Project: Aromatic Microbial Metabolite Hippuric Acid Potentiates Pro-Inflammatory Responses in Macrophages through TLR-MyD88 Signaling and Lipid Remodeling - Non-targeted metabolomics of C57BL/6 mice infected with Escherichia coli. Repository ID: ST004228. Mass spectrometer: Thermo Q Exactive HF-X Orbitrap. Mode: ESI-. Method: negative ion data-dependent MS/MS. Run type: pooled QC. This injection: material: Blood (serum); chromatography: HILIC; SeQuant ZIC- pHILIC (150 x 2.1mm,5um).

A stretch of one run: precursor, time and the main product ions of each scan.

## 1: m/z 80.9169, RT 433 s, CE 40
78.959/4
80.917/100

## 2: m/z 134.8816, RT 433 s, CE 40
75.009/19
81.968/13
99.926/100

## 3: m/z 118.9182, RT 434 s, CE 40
76.908/1
86.928/1
101.924/5
101.931/1
102.923/11
118.918/100

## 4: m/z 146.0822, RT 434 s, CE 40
53.218/57
57.034/58
72.346/57
86.556/52
104.154/50
146.083/100

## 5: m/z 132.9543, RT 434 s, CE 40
61.917/12
97.931/100

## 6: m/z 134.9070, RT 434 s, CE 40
61.987/16
99.926/100
103.042/15

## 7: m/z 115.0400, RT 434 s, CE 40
85.719/26
91.230/22
97.931/100

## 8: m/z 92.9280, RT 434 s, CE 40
65.040/91
73.012/22
74.991/89
76.969/18
76.988/54
92.928/100

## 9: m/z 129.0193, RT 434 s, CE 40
52.657/100
78.549/83
114.720/78

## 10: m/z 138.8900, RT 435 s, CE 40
65.061/1
101.923/5
101.930/2
109.025/2
138.889/100

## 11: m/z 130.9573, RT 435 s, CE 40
79.952/17
88.041/100

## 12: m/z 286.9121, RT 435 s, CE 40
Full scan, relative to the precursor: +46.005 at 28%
58.030/2
109.017/6
130.087/4
155.046/2
166.088/3
210.077/10
214.914/39
232.925/100
269.115/7

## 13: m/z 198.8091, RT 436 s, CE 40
155.108/2
163.840/100
180.943/5
198.809/2

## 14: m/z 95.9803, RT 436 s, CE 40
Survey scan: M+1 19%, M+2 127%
76.970/3
77.970/100
79.958/4
95.981/27

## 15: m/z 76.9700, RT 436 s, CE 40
59.967/3
61.964/1
76.970/100

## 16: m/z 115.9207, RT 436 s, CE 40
69.221/28
115.921/100

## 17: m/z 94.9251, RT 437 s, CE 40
76.970/100

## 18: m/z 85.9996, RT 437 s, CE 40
54.536/6
86.000/100

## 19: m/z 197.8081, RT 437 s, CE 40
81.953/15
160.842/38
162.839/100
178.989/2
179.894/9
197.808/58

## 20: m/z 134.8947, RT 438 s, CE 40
76.318/1
99.926/6
104.646/1
115.585/1
118.900/1
134.895/100

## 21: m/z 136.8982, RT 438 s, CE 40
99.926/100

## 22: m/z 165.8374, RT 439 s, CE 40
79.957/100
80.965/6
165.837/67

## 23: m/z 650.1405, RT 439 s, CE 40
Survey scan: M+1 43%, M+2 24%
111.851/9
164.006/11
350.771/9
511.159/38
526.185/12
540.164/11
570.173/90
584.155/23
602.166/100

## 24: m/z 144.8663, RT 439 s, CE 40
60.433/5
64.658/6
71.014/6
94.791/5
111.388/5
134.556/5
144.867/100

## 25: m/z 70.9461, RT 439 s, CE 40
55.784/17
70.946/100

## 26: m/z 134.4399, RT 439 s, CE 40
68.069/12
80.017/14
99.926/100

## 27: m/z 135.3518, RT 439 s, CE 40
50.466/59
51.084/52
61.916/53
76.461/62
93.620/61
99.926/100

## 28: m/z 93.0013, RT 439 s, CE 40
65.040/100
73.011/49
74.991/100
76.988/52
93.001/25

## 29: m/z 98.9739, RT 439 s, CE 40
60.993/100
88.564/58

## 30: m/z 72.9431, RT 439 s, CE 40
72.943/5
72.993/3
73.030/100
73.082/1

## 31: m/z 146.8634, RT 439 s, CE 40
58.996/7
59.014/9
60.038/9
146.864/100

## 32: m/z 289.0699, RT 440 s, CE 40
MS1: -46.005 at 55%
55.915/4
62.042/5
174.860/6
214.914/36
216.912/9
232.925/100
233.924/9
234.922/30

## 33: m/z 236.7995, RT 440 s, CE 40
61.988/15
71.949/7
79.957/17
80.965/7
150.129/20
158.893/22
185.189/6
193.135/46
200.821/17
218.860/22
219.014/73
231.145/7
236.800/100

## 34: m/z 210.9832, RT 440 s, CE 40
78.919/39
79.957/35
99.926/12
108.913/10
112.988/12
124.008/100
141.180/13
142.999/45
154.948/51
155.166/10
172.958/25
181.030/25

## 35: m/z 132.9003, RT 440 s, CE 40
97.931/4
132.900/100

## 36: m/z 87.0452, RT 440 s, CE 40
52.565/4
72.592/5
78.959/14
87.045/100

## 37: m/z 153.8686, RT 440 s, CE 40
53.073/1
66.009/1
79.075/1
85.004/8
102.031/1
118.899/1
123.021/1
127.026/13
128.885/1
153.869/100

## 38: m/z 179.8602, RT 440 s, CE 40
128.029/1
179.859/100

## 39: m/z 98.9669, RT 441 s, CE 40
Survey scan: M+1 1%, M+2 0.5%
60.406/91
70.178/100

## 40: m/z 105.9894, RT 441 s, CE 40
50.418/3
59.996/100
64.428/4
78.959/54
85.754/4
91.437/4
94.323/4
105.990/10
